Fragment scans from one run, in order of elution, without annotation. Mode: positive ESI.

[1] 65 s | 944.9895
| 944.9920 | 999 |;
| 848.4335 | 258 |;
| 667.2196 | 247 |;
| 791.9401 | 247 |;
| 198.8872 | 236 |;
| 913.5080 | 236 |;
| 819.6418 | 224 |;
| 318.2073 | 213 |;
| 441.1479 | 213 |

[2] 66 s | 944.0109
| 440.9725 | 999 |;
| 747.9105 | 959 |;
| 164.9166 | 879 |;
| 231.0473 | 879 |;
| 781.1994 | 839 |;
| 941.9420 | 839 |;
| 586.0969 | 799 |;
| 622.1317 | 799 |;
| 663.9979 | 759 |;
| 940.9930 | 639 |

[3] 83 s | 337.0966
| 239.9633 | 999 |;
| 295.1985 | 818 |;
| 319.1729 | 727 |;
| 121.0989 | 696 |;
| 257.2353 | 696 |;
| 255.1189 | 666 |;
| 335.2313 | 666 |;
| 296.1953 | 636 |;
| 173.1106 | 606 |;
| 173.1289 | 606 |;
| 315.1819 | 606 |;
| 176.0194 | 545 |;
| 293.1716 | 393 |

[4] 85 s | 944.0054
| 311.1913 | 999 |;
| 336.9699 | 787 |;
| 149.0590 | 756 |;
| 503.0070 | 726 |;
| 468.2684 | 666 |;
| 714.1340 | 666 |;
| 474.1948 | 635 |;
| 721.9666 | 605 |;
| 890.3145 | 605 |;
| 370.0320 | 575 |;
| 477.8998 | 575 |

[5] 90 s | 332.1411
| 149.0591 | 999 |;
| 105.0332 | 349 |;
| 150.0624 | 100 |;
| 106.0368 | 95 |;
| 199.9542 | 70 |;
| 74.9742 | 67 |;
| 167.0628 | 67 |;
| 274.0760 | 67 |;
| 202.1279 | 64 |;
| 295.1861 | 59 |;
| 123.1181 | 56 |;
| 307.1915 | 56 |;
| 315.0547 | 56 |;
| 146.0567 | 53 |;
| 178.9991 | 53 |;
| 185.0456 | 53 |;
| 296.9075 | 53 |;
| 307.1218 | 53 |;
| 313.2432 | 53 |

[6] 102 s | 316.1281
| 149.0590 | 999 |;
| 105.0346 | 156 |;
| 150.0618 | 133 |;
| 168.9318 | 48 |;
| 270.1368 | 44 |;
| 135.1262 | 43 |;
| 273.1518 | 43 |;
| 281.6963 | 43 |;
| 273.2077 | 41 |;
| 135.0939 | 39 |;
| 178.0957 | 39 |;
| 192.1037 | 39 |;
| 216.1501 | 39 |;
| 286.2836 | 39 |;
| 241.1073 | 37 |;
| 275.1997 | 37 |;
| 290.1691 | 37 |;
| 291.8923 | 37 |;
| 293.9853 | 37 |;
| 199.1705 | 35 |;
| 267.9711 | 35 |;
| 295.1934 | 35 |;
| 296.1918 | 35 |;
| 299.1936 | 35 |;
| 211.2031 | 34 |;
| 273.1288 | 34 |;
| 281.1759 | 34 |;
| 292.8817 | 34 |

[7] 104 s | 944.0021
| 943.9916 | 999 |;
| 940.9782 | 114 |;
| 766.4312 | 67 |;
| 835.3600 | 67 |;
| 301.0816 | 64 |;
| 898.9327 | 64 |;
| 537.5401 | 62 |;
| 779.1501 | 62 |;
| 561.2523 | 59 |;
| 647.0606 | 59 |;
| 672.1698 | 59 |;
| 753.3093 | 59 |;
| 269.9702 | 56 |;
| 669.3683 | 56 |;
| 941.9765 | 56 |

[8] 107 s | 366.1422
| 366.1384 | 999 |;
| 317.2077 | 126 |;
| 299.1916 | 96 |;
| 319.1569 | 96 |;
| 203.1015 | 92 |;
| 207.0652 | 92 |;
| 244.1099 | 92 |;
| 320.1682 | 92 |;
| 267.2684 | 89 |;
| 301.1505 | 89 |;
| 306.7734 | 89 |;
| 131.0182 | 85 |;
| 155.0190 | 85 |;
| 318.1682 | 85 |;
| 101.9390 | 81 |;
| 325.1256 | 81 |;
| 138.9787 | 78 |;
| 270.0877 | 78 |;
| 323.1888 | 78 |;
| 337.1709 | 78 |;
| 341.1806 | 78 |;
| 256.8908 | 74 |;
| 285.1811 | 74 |;
| 305.2638 | 74 |;
| 318.2036 | 74 |;
| 121.0792 | 70 |;
| 141.9574 | 70 |;
| 224.0705 | 70 |

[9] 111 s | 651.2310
| 337.1018 | 999 |;
| 338.1079 | 230 |;
| 408.0722 | 99 |;
| 545.9399 | 95 |;
| 616.6040 | 88 |;
| 627.5543 | 85 |;
| 191.0552 | 81 |;
| 261.1068 | 71 |;
| 292.0112 | 71 |;
| 305.2256 | 71 |;
| 345.2328 | 71 |;
| 374.2169 | 71 |;
| 395.2210 | 71 |;
| 412.0827 | 71 |;
| 508.3504 | 71 |;
| 230.0962 | 67 |;
| 307.0417 | 67 |;
| 343.0306 | 67 |;
| 381.9339 | 67 |;
| 383.1356 | 67 |;
| 432.0779 | 67 |;
| 436.1919 | 67 |;
| 501.2293 | 67 |;
| 567.3870 | 49 |;
| 365.1325 | 46 |

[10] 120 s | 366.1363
| 366.1375 | 999 |;
| 292.1404 | 147 |;
| 323.1835 | 134 |;
| 197.1217 | 111 |;
| 236.1407 | 103 |;
| 105.0277 | 98 |;
| 111.0812 | 98 |;
| 123.0454 | 98 |;
| 266.9469 | 98 |;
| 171.0968 | 94 |;
| 314.0674 | 89 |;
| 315.1678 | 89 |;
| 330.0382 | 89 |;
| 164.9983 | 85 |;
| 327.1806 | 76 |

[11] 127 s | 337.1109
| 244.9915 | 999 |;
| 335.1495 | 971 |;
| 279.0427 | 713 |;
| 193.0833 | 685 |;
| 151.0587 | 657 |;
| 211.0326 | 628 |;
| 318.1682 | 600 |;
| 323.1673 | 600 |;
| 239.8677 | 571 |;
| 269.0299 | 571 |;
| 279.0792 | 571 |;
| 296.2020 | 571 |;
| 286.0951 | 542 |;
| 312.2375 | 542 |;
| 335.2165 | 542 |

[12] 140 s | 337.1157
| 227.1047 | 999 |;
| 209.0614 | 962 |;
| 297.1404 | 962 |;
| 171.1434 | 925 |;
| 159.1132 | 888 |;
| 225.0508 | 888 |;
| 249.1639 | 888 |;
| 242.1478 | 851 |;
| 285.2750 | 851 |;
| 152.0991 | 814 |;
| 177.0913 | 814 |;
| 276.2000 | 777 |;
| 285.7319 | 777 |;
| 288.1335 | 777 |;
| 165.0442 | 740 |;
| 320.0613 | 740 |;
| 109.0949 | 703 |;
| 293.1689 | 703 |;
| 323.1601 | 703 |;
| 335.2124 | 666 |

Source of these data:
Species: Homo sapiens
Acquired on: maXis
Material: skin swab
Data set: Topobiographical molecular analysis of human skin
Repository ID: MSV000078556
